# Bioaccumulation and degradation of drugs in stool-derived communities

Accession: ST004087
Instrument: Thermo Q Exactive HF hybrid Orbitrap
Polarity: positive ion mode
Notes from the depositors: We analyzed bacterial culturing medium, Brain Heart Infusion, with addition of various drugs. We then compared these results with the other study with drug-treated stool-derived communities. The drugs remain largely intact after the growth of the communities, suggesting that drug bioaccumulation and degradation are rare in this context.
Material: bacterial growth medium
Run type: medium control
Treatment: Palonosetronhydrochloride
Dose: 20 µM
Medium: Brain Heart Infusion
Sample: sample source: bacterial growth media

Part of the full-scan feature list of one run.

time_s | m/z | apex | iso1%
98 | 373.2448 | 7.1e5 | -
98 | 345.2134 | 4.9e5 | -
98 | 331.2240 | 3.6e5 | -
98 | 236.1646 | 3.5e5 | -
98 | 374.2287 | 3.3e5 | -
98 | 570.3135 | 1.4e6 | 32
98 | 197.1285 | 1.2e6 | -
98 | 227.1501 | 1.1e6 | -
98 | 209.1285 | 1.1e6 | -
98 | 315.1451 | 1.0e6 | -
98 | 119.0354 | 1.0e6 | -
98 | 338.0798 | 1.0e6 | -
98 | 284.1605 | 8.2e5 | -
98 | 343.0589 | 7.7e5 | -
98 | 374.1744 | 7.4e5 | -
98 | 136.5075 | 6.3e5 | -
98 | 384.0855 | 6.1e5 | -
98 | 135.6183 | 5.9e5 | -
98 | 288.1917 | 5.6e5 | -
98 | 230.1400 | 5.6e5 | -
98 | 185.0921 | 5.5e5 | -
98 | 364.2231 | 4.9e5 | -
98 | 592.2950 | 4.7e5 | -
98 | 60.7838 | 4.7e5 | -
98 | 188.1645 | 4.5e5 | -
98 | 195.1229 | 4.2e5 | -
98 | 383.1675 | 4.1e5 | -
98 | 645.3213 | 3.5e5 | -
98 | 125.0711 | 3.7e6 | -
98 | 195.1129 | 1.9e6 | 15
98 | 171.1128 | 9.3e5 | -
98 | 179.1179 | 8.9e5 | -
98 | 171.1492 | 8.8e5 | -
98 | 155.1179 | 6.6e5 | -
98 | 60.7828 | 6.0e5 | -
98 | 376.1867 | 6.0e5 | -
98 | 538.3235 | 4.8e5 | -
98 | 536.3075 | 4.4e5 | -
98 | 176.1070 | 4.1e5 | -
98 | 117.0661 | 3.9e5 | -
98 | 315.1704 | 3.5e5 | -
99 | 507.2430 | 1.5e6 | 24
99 | 271.1660 | 6.8e5 | -
99 | 222.1125 | 4.2e6 | 17
99 | 354.1344 | 3.0e6 | 15
99 | 165.1023 | 1.4e6 | -
99 | 539.1799 | 6.4e5 | -
99 | 99.0556 | 4.5e5 | -
100 | 169.0608 | 2.2e6 | 9
100 | 212.1282 | 1.2e6 | -
100 | 428.2142 | 1.1e6 | -
100 | 340.1691 | 7.3e5 | -
100 | 360.2130 | 6.8e5 | -
100 | 285.1438 | 6.6e5 | -
100 | 154.1057 | 5.9e5 | -
100 | 265.1171 | 5.6e5 | -
100 | 103.0546 | 5.2e5 | -
100 | 128.0708 | 4.7e5 | -
100 | 287.0696 | 4.6e5 | -
100 | 302.1710 | 4.4e5 | -
100 | 146.0965 | 3.5e5 | -
100 | 97.0763 | 2.8e6 | -
100 | 241.0618 | 8.5e5 | -
100 | 113.1076 | 8.4e5 | -
100 | 267.1702 | 7.9e5 | -
100 | 115.0868 | 7.3e5 | -
100 | 275.1603 | 7.0e5 | -
100 | 541.1227 | 6.7e5 | -
100 | 158.0924 | 5.5e5 | -
100 | 281.0332 | 5.5e5 | -
100 | 457.2657 | 4.7e5 | -
100 | 379.1726 | 3.3e6 | 21
100 | 229.1182 | 2.1e6 | 11
100 | 258.1349 | 1.3e6 | -
100 | 164.1363 | 7.4e5 | -
100 | 377.1004 | 3.8e5 | -
100 | 286.0119 | 3.5e5 | -
101 | 159.0277 | 4.0e6 | -
101 | 273.0843 | 3.8e6 | 8
101 | 83.0607 | 2.1e6 | -
101 | 216.1018 | 6.0e5 | -
101 | 253.1547 | 5.2e5 | -
101 | 355.1182 | 3.4e5 | -
101 | 111.0555 | 3.6e6 | 7
101 | 155.0815 | 2.7e6 | 9
101 | 278.1135 | 2.5e6 | 17
101 | 128.0820 | 1.4e6 | -
101 | 211.1442 | 1.1e6 | -
101 | 175.0016 | 1.0e6 | -
101 | 264.1376 | 9.6e5 | -
101 | 345.0017 | 8.9e5 | -
101 | 217.1184 | 8.0e5 | -
101 | 221.0755 | 6.5e5 | -
101 | 257.1497 | 6.2e5 | -
101 | 189.1134 | 5.3e5 | -
101 | 185.1285 | 4.3e5 | -
101 | 322.1260 | 4.1e5 | -
101 | 129.0660 | 3.8e5 | -
101 | 95.0495 | 3.6e5 | -
102 | 138.0429 | 2.5e6 | -
102 | 113.0348 | 2.2e6 | -
102 | 182.1037 | 1.4e6 | -
102 | 213.1234 | 1.4e6 | -
102 | 192.1595 | 1.3e6 | -
102 | 236.9706 | 1.1e6 | -
102 | 295.0663 | 1.0e6 | -
102 | 225.1598 | 8.8e5 | -
102 | 245.0768 | 8.6e5 | -
102 | 277.9970 | 6.9e5 | -
102 | 415.1976 | 5.7e5 | -
102 | 313.1915 | 5.3e5 | -
102 | 340.0227 | 4.6e5 | -
102 | 188.0917 | 4.5e5 | -
102 | 260.1856 | 3.7e5 | -
102 | 277.1326 | 3.5e5 | -
102 | 120.0558 | 3.0e6 | -
102 | 102.1029 | 2.5e6 | -
102 | 486.1766 | 1.0e6 | -
102 | 103.1313 | 9.1e5 | -
102 | 282.1547 | 8.0e5 | -
102 | 566.0925 | 7.2e5 | -
102 | 510.2308 | 4.4e5 | -
102 | 210.1349 | 3.9e5 | -
102 | 451.1607 | 3.9e5 | -
102 | 612.3497 | 3.7e5 | -
102 | 60.0449 | 4.2e6 | -
102 | 146.0713 | 3.4e6 | 11
102 | 144.0808 | 2.3e6 | 11
102 | 118.1228 | 1.8e6 | -
102 | 254.1234 | 1.7e6 | -
102 | 170.0925 | 8.5e5 | -
102 | 161.1074 | 7.9e5 | -
102 | 259.0790 | 7.6e5 | -
102 | 237.0966 | 6.5e5 | -
102 | 346.1870 | 6.3e5 | -
102 | 163.0601 | 5.8e5 | -
102 | 311.1752 | 5.6e5 | -
102 | 175.1190 | 5.2e5 | -
102 | 301.1545 | 5.2e5 | -
102 | 130.1591 | 5.1e5 | -
102 | 297.1456 | 4.4e5 | -
102 | 221.1284 | 4.3e5 | -
102 | 369.0319 | 4.2e5 | -
102 | 109.0226 | 4.1e5 | -
102 | 261.0870 | 4.1e5 | -
102 | 192.1019 | 3.7e5 | -
103 | 284.1393 | 1.6e6 | -
103 | 458.0618 | 1.2e6 | -
103 | 222.0849 | 6.0e5 | -
103 | 145.0608 | 4.6e5 | -
103 | 152.0706 | 4.1e5 | -
103 | 165.0790 | 3.5e5 | -
103 | 67.0264 | 3.7e6 | -
103 | 269.3382 | 7.5e5 | -
103 | 266.8784 | 7.4e5 | -
103 | 67.2761 | 6.5e5 | -
103 | 87.0920 | 4.8e5 | -
104 | 215.0931 | 4.3e6 | -
104 | 128.1071 | 3.6e6 | -
104 | 368.0288 | 3.0e6 | -
104 | 363.0499 | 2.3e6 | -
104 | 589.1199 | 1.1e6 | -
104 | 313.1620 | 1.0e6 | -
104 | 467.1997 | 1.0e6 | -
104 | 229.0972 | 9.4e5 | -
104 | 144.1132 | 7.5e5 | -
104 | 163.0867 | 7.1e5 | -
104 | 350.1556 | 6.9e5 | -
104 | 156.1384 | 4.3e5 | -
104 | 237.1233 | 3.4e5 | -
104 | 223.1441 | 4.8e6 | 17
104 | 160.1080 | 2.0e6 | -
104 | 136.0757 | 1.2e6 | -
104 | 274.2741 | 6.5e5 | -
104 | 302.1137 | 5.6e5 | -
104 | 60.0449 | 4.6e6 | -
104 | 213.1346 | 7.9e5 | -
104 | 67.2772 | 4.7e5 | -
105 | 268.0871 | 3.8e6 | -
105 | 268.0203 | 1.3e6 | -
105 | 245.1285 | 8.2e5 | -
105 | 83.0608 | 4.4e6 | -
105 | 110.0203 | 4.1e6 | -
105 | 522.1031 | 1.8e6 | -
105 | 410.2551 | 1.6e6 | 27
105 | 201.0870 | 1.4e6 | -
105 | 195.1607 | 1.1e6 | -
105 | 327.0500 | 7.6e5 | -
105 | 313.1433 | 5.9e5 | -
105 | 124.0757 | 5.3e5 | -
105 | 100.1124 | 2.0e6 | -
105 | 213.0869 | 1.2e6 | -
105 | 296.0328 | 8.5e5 | -
105 | 269.1861 | 7.8e5 | -
105 | 635.1618 | 7.3e5 | -
105 | 271.1123 | 5.0e5 | -
105 | 233.1282 | 4.7e5 | -
106 | 230.1441 | 4.1e6 | -
106 | 136.0483 | 1.2e6 | -
106 | 141.0006 | 9.0e5 | -
